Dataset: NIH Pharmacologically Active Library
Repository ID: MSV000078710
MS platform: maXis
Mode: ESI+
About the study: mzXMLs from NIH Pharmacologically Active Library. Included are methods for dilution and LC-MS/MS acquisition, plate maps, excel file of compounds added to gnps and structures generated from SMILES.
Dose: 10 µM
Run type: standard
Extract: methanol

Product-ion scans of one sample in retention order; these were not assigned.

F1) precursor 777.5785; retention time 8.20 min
(233.177, 19),(266.009, 16),(304.990, 16),(358.783, 19),(484.814, 20)
(543.287, 19),(602.398, 17),(669.419, 18),(735.805, 18),(777.567, 100)

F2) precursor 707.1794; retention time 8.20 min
(184.895, 52),(203.069, 55),(225.042, 69),(299.057, 54),(311.149, 44)
(431.103, 46),(668.461, 45),(687.438, 49),(693.370, 45),(705.481, 100)

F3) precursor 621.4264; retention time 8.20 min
(111.125, 48),(136.111, 100),(214.919, 51),(224.000, 53),(234.194, 51)
(284.295, 58),(311.296, 63),(338.344, 68),(565.854, 49),(619.409, 92)

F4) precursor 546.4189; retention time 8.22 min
(111.121, 12),(133.864, 14),(154.077, 11),(182.077, 100),(201.094, 11)
(209.780, 12),(301.144, 11),(502.426, 14),(509.310, 16),(546.421, 11)

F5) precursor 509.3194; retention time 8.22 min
(171.063, 14),(243.132, 14),(267.882, 18),(310.254, 16),(329.051, 14)
(363.792, 25),(481.655, 15),(506.318, 18),(507.339, 40),(509.312, 100)

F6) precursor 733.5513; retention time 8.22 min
(101.054, 12),(156.948, 12),(158.964, 18),(161.122, 17),(255.217, 12)
(288.132, 12),(306.117, 13),(553.976, 12),(648.654, 17),(733.541, 100)

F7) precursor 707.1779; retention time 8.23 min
(184.888, 14),(207.041, 20),(223.065, 23),(269.997, 14),(281.049, 24)
(356.074, 14),(357.060, 19),(620.405, 14),(705.492, 14),(707.168, 100)

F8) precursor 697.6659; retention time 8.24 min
(172.956, 23),(265.040, 25),(266.992, 31),(299.064, 21),(341.019, 20)
(355.066, 23),(360.324, 100),(361.335, 37),(694.422, 22),(694.436, 21)

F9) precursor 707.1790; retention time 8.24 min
(210.023, 41),(267.003, 53),(349.265, 50),(355.057, 44),(357.063, 45)
(413.023, 48),(428.261, 43),(704.013, 43),(704.938, 50),(705.471, 100)

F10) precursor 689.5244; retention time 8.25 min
(168.975, 46),(267.007, 54),(311.933, 53),(330.853, 46),(409.250, 47)
(425.887, 46),(480.316, 47),(686.439, 66),(687.392, 59),(687.439, 100)

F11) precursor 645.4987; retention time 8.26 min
(189.056, 8),(304.324, 8),(311.038, 7),(329.161, 8),(333.875, 7)
(345.156, 8),(557.295, 8),(642.906, 9),(643.917, 9),(645.491, 100)

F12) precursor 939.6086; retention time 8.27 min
(117.090, 46),(134.095, 42),(260.170, 37),(301.169, 66),(426.130, 41)
(528.302, 38),(632.370, 39),(661.401, 40),(795.525, 48),(937.574, 100)

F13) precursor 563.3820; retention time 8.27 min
(129.992, 18),(130.956, 16),(173.074, 18),(235.106, 17),(292.882, 15)
(298.278, 17),(521.295, 21),(525.319, 16),(542.384, 18),(563.375, 100)

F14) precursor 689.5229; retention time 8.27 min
(107.967, 18),(216.001, 19),(496.303, 15),(531.404, 18),(587.337, 16)
(648.069, 20),(686.432, 51),(687.443, 21),(687.945, 17),(689.520, 100)

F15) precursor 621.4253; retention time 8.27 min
(105.071, 21),(168.938, 27),(231.125, 23),(232.107, 32),(237.910, 22)
(528.888, 23),(618.114, 22),(619.409, 85),(619.483, 27),(621.419, 100)

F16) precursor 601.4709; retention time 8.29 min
(123.942, 7),(129.986, 8),(289.123, 7),(291.198, 7),(324.694, 8)
(328.160, 15),(329.167, 10),(417.126, 7),(580.636, 8),(601.464, 100)

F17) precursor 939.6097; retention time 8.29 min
(116.080, 16),(117.090, 21),(259.175, 30),(305.126, 19),(488.485, 17)
(684.453, 17),(701.470, 21),(769.594, 22),(937.567, 26),(939.597, 100)

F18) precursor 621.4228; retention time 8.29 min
(174.041, 15),(265.963, 14),(311.292, 14),(312.295, 13),(429.291, 13)
(582.403, 16),(589.712, 13),(619.406, 48),(619.473, 20),(621.414, 100)

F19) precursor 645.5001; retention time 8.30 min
(149.069, 37),(203.072, 34),(227.950, 35),(305.199, 38),(347.171, 77)
(441.299, 40),(612.923, 40),(643.393, 55),(643.901, 40),(645.492, 100)

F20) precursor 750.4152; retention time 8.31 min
(387.208, 5),(653.319, 8),(693.348, 17),(694.352, 18),(695.344, 9)
(696.347, 8),(709.378, 100),(710.383, 43),(711.380, 57),(712.380, 15)

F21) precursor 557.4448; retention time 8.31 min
(123.028, 9),(173.076, 8),(216.923, 8),(219.059, 8),(250.171, 9)
(353.263, 8),(394.883, 8),(554.872, 9),(555.411, 8),(557.437, 100)

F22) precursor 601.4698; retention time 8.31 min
(135.007, 65),(136.119, 71),(226.950, 76),(418.880, 68),(460.400, 76)
(533.469, 67),(562.380, 84),(599.389, 100),(599.447, 68),(599.865, 68)

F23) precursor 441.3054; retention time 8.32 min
(117.056, 27),(160.108, 22),(172.018, 25),(198.139, 24),(217.102, 23)
(264.153, 26),(277.184, 28),(330.212, 23),(351.276, 24),(441.310, 100)

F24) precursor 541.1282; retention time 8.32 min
(129.987, 100),(147.092, 83),(165.065, 93),(184.881, 91),(203.185, 100)
(254.007, 81),(371.244, 93),(376.868, 98),(441.111, 83),(539.400, 100)

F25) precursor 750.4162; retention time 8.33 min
(387.207, 6),(654.321, 5),(693.349, 24),(694.349, 10),(695.344, 10)
(696.344, 7),(709.378, 100),(710.381, 49),(711.379, 55),(712.385, 20)

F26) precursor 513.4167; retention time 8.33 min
(97.102, 24),(161.029, 16),(177.113, 15),(184.892, 14),(189.009, 14)
(260.780, 14),(380.807, 15),(426.792, 20),(511.829, 17),(513.409, 100)

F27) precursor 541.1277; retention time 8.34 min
(158.972, 74),(186.093, 70),(275.070, 71),(281.046, 70),(358.267, 68)
(419.230, 74),(436.047, 70),(538.385, 100),(538.505, 76),(539.207, 91)

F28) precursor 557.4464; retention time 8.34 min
(184.911, 87),(216.925, 73),(225.047, 73),(252.130, 100),(255.182, 82)
(257.077, 89),(283.060, 78),(303.023, 91),(516.464, 82),(548.388, 78)

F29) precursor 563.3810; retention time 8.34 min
(159.100, 11),(209.178, 13),(362.946, 11),(449.182, 12),(461.276, 12)
(490.488, 14),(561.318, 18),(561.366, 20),(561.380, 13),(563.373, 100)

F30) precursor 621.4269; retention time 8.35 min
(155.178, 85),(200.169, 86),(214.986, 83),(216.928, 81),(243.942, 78)
(333.246, 100),(491.172, 76),(573.388, 98),(612.602, 100),(619.063, 92)

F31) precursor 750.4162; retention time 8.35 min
(489.174, 5),(655.312, 5),(693.351, 20),(694.352, 12),(695.349, 12)
(696.346, 8),(709.379, 100),(710.382, 49),(711.379, 68),(712.382, 19)

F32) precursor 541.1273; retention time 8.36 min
(149.051, 16),(149.061, 13),(169.013, 11),(200.854, 12),(354.207, 12)
(358.245, 11),(363.846, 11),(410.265, 13),(493.911, 12),(541.120, 100)

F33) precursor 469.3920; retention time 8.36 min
(136.096, 71),(145.098, 55),(145.115, 49),(158.965, 100),(198.122, 51)
(251.817, 56),(257.953, 50),(332.030, 52),(338.297, 67),(409.991, 60)

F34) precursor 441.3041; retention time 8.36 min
(95.084, 90),(146.104, 73),(155.082, 100),(169.995, 86),(170.094, 94)
(196.104, 69),(235.026, 98),(259.249, 71),(271.248, 82),(341.162, 73)

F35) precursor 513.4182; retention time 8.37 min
(172.857, 28),(186.892, 33),(205.022, 27),(215.790, 25),(229.084, 32)
(257.142, 25),(289.096, 24),(318.792, 24),(343.139, 25),(513.416, 100)

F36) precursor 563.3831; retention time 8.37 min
(67.946, 47),(107.053, 68),(158.982, 58),(224.832, 46),(226.950, 44)
(334.166, 46),(458.736, 43),(525.186, 45),(528.292, 48),(561.395, 100)

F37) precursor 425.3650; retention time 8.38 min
(129.994, 49),(147.087, 41),(224.230, 41),(259.217, 47),(324.204, 45)
(349.220, 45),(407.293, 81),(408.297, 97),(408.326, 42),(423.323, 100)

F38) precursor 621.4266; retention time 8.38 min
(168.931, 15),(184.887, 10),(275.091, 10),(275.121, 13),(412.263, 10)
(447.274, 10),(618.331, 10),(618.415, 14),(619.415, 33),(621.418, 100)

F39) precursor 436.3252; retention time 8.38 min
(337.197, 7),(351.206, 6),(364.221, 7),(378.234, 6),(380.255, 17)
(381.267, 7),(406.273, 13),(420.284, 16),(421.298, 6),(436.320, 100)

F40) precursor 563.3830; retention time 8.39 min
(158.957, 11),(201.086, 11),(356.188, 9),(446.361, 11),(503.342, 10)
(518.231, 9),(561.319, 10),(561.388, 17),(561.833, 11),(563.380, 100)

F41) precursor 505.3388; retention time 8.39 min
(184.888, 34),(212.923, 22),(222.956, 20),(226.114, 20),(304.199, 21)
(329.135, 26),(467.289, 22),(503.314, 27),(503.409, 24),(505.331, 100)

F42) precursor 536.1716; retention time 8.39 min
(107.965, 37),(147.066, 70),(149.047, 49),(273.153, 38),(281.043, 67)
(282.286, 100),(299.066, 51),(300.061, 66),(365.796, 38),(533.320, 40)

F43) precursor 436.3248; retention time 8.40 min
(100.078, 3),(351.220, 4),(364.225, 4),(380.258, 23),(381.261, 9)
(406.274, 7),(411.237, 3),(420.287, 14),(421.293, 6),(436.320, 100)

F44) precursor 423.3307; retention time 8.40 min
(76.930, 23),(85.908, 22),(124.123, 21),(323.233, 20),(366.251, 21)
(392.257, 23),(393.268, 26),(394.282, 23),(407.294, 100),(408.298, 43)

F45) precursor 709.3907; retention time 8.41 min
(141.089, 75),(158.970, 55),(265.971, 67),(358.060, 56),(542.504, 59)
(554.371, 100),(570.490, 62),(635.498, 58),(648.366, 64),(707.480, 60)

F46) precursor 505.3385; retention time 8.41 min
(97.102, 23),(233.175, 22),(283.187, 21),(284.337, 21),(342.225, 19)
(370.336, 20),(503.194, 19),(503.325, 35),(503.377, 20),(505.333, 100)

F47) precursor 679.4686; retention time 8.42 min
(139.070, 56),(147.005, 59),(184.888, 66),(327.080, 56),(350.799, 57)
(439.206, 63),(457.267, 56),(459.295, 82),(677.460, 100),(677.477, 77)

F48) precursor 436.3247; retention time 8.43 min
(120.088, 5),(343.364, 5),(363.743, 5),(364.230, 11),(380.256, 17)
(381.258, 8),(406.267, 11),(420.285, 12),(421.301, 9),(436.320, 100)

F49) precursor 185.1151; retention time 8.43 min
(114.957, 56),(126.962, 47),(128.055, 47),(155.062, 100),(156.065, 58)
(157.072, 51),(168.084, 43),(170.082, 49),(171.101, 45),(183.091, 51)

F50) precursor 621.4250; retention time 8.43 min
(137.133, 13),(155.968, 15),(158.960, 12),(226.962, 13),(233.175, 12)
(340.359, 17),(419.235, 13),(619.340, 16),(619.397, 33),(621.419, 100)

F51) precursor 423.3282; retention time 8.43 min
(124.081, 81),(184.884, 78),(204.145, 72),(338.231, 68),(365.235, 82)
(368.255, 69),(390.363, 69),(407.284, 100),(408.279, 83),(420.266, 97)

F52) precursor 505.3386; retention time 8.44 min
(129.987, 31),(212.107, 31),(225.980, 34),(229.072, 31),(244.160, 31)
(291.123, 34),(329.175, 35),(481.887, 31),(503.331, 34),(505.332, 100)

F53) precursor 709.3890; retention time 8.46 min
(170.088, 46),(188.151, 46),(362.942, 55),(467.270, 44),(687.427, 48)
(706.114, 44),(706.483, 51),(707.156, 48),(707.399, 47),(707.452, 100)

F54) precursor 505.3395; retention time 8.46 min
(107.960, 59),(129.989, 54),(136.995, 53),(165.162, 54),(167.995, 55)
(199.140, 58),(244.272, 63),(458.292, 54),(461.126, 54),(503.307, 100)

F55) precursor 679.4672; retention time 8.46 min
(108.080, 59),(149.049, 55),(252.882, 70),(279.295, 58),(304.979, 57)
(339.337, 60),(546.743, 64),(659.322, 58),(676.462, 88),(677.465, 100)

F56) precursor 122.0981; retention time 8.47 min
(48.067, 24),(50.940, 23),(72.974, 30),(88.902, 23),(92.046, 24)
(93.971, 20),(106.062, 100),(106.140, 30),(107.073, 52),(122.098, 17)

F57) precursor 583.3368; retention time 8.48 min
(156.953, 73),(163.154, 73),(184.889, 100),(227.201, 80),(252.135, 86)
(310.117, 93),(379.312, 85),(551.514, 81),(581.364, 83),(581.594, 98)

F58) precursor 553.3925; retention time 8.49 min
(119.954, 10),(129.984, 10),(143.114, 11),(169.064, 10),(265.133, 10)
(441.302, 10),(486.172, 12),(547.329, 11),(551.349, 11),(553.387, 100)

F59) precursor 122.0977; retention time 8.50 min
(92.047, 34),(106.017, 33),(106.064, 90),(107.072, 100),(108.074, 76)
(108.847, 5),(122.098, 57)

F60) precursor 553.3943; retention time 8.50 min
(82.022, 16),(171.066, 24),(270.285, 37),(297.165, 17),(338.132, 18)
(369.206, 16),(550.327, 18),(550.621, 35),(551.360, 71),(553.386, 100)
